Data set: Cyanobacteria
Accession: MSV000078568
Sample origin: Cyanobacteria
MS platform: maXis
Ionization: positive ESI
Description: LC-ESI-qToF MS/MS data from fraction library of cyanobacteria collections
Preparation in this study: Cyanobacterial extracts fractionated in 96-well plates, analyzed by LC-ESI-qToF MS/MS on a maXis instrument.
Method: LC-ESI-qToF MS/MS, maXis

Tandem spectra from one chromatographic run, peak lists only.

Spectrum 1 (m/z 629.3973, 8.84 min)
m/z:
158.9613; 183.0011; 218.9213; 226.9529; 282.0959; 330.1413; 375.7106; 410.2607; 471.2877; 479.7384; 494.7983; 626.2935; 626.3674; 627.3804
Abund:
42.5; 42.5; 43.3; 61.7; 45.0; 48.3; 42.5; 42.5; 100.0; 50.8; 42.5; 43.3; 46.7; 53.3

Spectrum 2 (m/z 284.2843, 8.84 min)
m/z:
102.0871; 116.1079; 119.0842; 127.8380; 128.1081; 172.1705; 198.0612; 205.0572; 242.2113; 242.2468; 246.0580; 253.8710; 278.8195
Abund:
59.3; 62.7; 59.3; 71.2; 66.1; 61.0; 74.6; 74.6; 88.1; 67.8; 100.0; 69.5; 64.4

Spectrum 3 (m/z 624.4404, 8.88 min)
m/z:
133.0616; 155.1008; 157.1025; 185.1555; 187.1629; 212.9321; 297.0854; 300.9261; 312.2997; 345.1681; 420.8869; 553.3278; 577.0076; 622.4250
Abund:
65.9; 55.3; 52.9; 100.0; 50.6; 50.6; 60.0; 52.9; 54.1; 56.5; 75.3; 51.7; 51.7; 54.1

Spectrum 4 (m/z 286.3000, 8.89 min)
m/z:
83.1077; 98.9703; 115.0511; 132.8666; 172.0611; 177.2108; 197.0321; 200.1481; 240.0452; 243.9928; 253.7667; 267.1989; 268.3022; 284.2941
Abund:
12.5; 11.9; 12.5; 16.6; 15.7; 12.2; 15.4; 12.2; 16.9; 15.4; 13.4; 13.1; 14.0; 100.0

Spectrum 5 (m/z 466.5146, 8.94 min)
m/z:
96.0889; 187.1139; 264.8033; 279.1822; 335.1656; 351.9154; 357.6589; 408.6663; 418.0173; 419.2267; 428.7589; 453.2320; 463.3054; 464.0581
Abund:
52.7; 54.8; 62.4; 51.6; 51.6; 52.7; 59.2; 52.7; 57.0; 57.0; 58.1; 52.7; 100.0; 51.6

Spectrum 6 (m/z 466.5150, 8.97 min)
m/z:
123.1164; 149.0656; 157.9644; 171.1174; 176.1526; 197.9999; 274.1834; 344.1448; 370.8047; 388.2634; 393.1534; 397.7603; 464.2891; 464.8132
Abund:
91.8; 86.8; 63.9; 100.0; 75.4; 90.1; 81.9; 81.9; 67.2; 72.1; 68.8; 78.7; 83.6; 72.1

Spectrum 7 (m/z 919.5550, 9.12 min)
m/z:
109.1324; 121.1083; 123.9502; 195.0963; 274.1601; 485.3128; 500.7889; 553.9081; 566.9687; 650.8615; 726.3214; 789.9903; 789.9991; 917.5073
Abund:
51.9; 44.3; 53.9; 48.1; 43.3; 51.9; 43.3; 51.9; 44.3; 44.3; 64.4; 65.4; 100.0; 46.2

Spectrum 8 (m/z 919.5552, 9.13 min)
m/z:
145.0998; 158.9639; 174.9421; 177.0862; 188.9752; 226.9546; 338.7970; 373.1882; 463.2779; 565.9652; 576.4052; 714.3881; 789.9771; 893.9283
Abund:
64.4; 58.6; 54.0; 56.3; 73.6; 69.0; 62.1; 50.6; 54.0; 100.0; 58.6; 50.6; 88.6; 50.6

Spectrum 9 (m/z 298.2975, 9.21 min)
m/z:
96.8786; 130.1209; 188.0078; 196.8168; 224.2363; 226.9776; 239.2500; 252.0857; 254.3089; 256.2634; 256.3060; 257.2675; 295.3041; 296.1678
Abund:
6.7; 7.2; 6.9; 7.4; 6.2; 6.6; 7.4; 6.1; 6.6; 100.0; 7.4; 35.6; 8.2; 14.6

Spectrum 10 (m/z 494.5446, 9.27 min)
m/z:
159.0893; 177.1707; 226.9483; 242.2804; 270.3102; 287.1559; 288.9231; 289.9349; 290.9310; 339.0862; 362.9303; 395.8288; 448.2959; 492.5580
Abund:
58.1; 53.5; 86.0; 83.7; 62.8; 60.4; 70.9; 51.2; 51.2; 52.3; 100.0; 52.3; 63.9; 88.4

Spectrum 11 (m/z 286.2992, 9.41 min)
m/z:
107.0900; 153.0502; 171.1198; 203.1863; 220.9374; 233.1601; 237.1123; 240.0790; 240.1838; 250.9085; 268.3061; 284.2917; 284.3156
Abund:
41.5; 28.5; 38.5; 28.5; 52.3; 30.8; 43.8; 33.1; 30.0; 33.1; 66.2; 100.0; 43.8

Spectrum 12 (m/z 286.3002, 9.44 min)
m/z:
109.0660; 112.1112; 119.0886; 170.9897; 189.1066; 217.0996; 220.9313; 225.7978; 228.9068; 242.1960; 268.2993; 280.0907; 284.2917; 284.3323
Abund:
39.5; 43.0; 43.0; 32.4; 40.3; 32.4; 100.0; 36.8; 36.0; 42.1; 42.1; 51.7; 50.9; 70.2
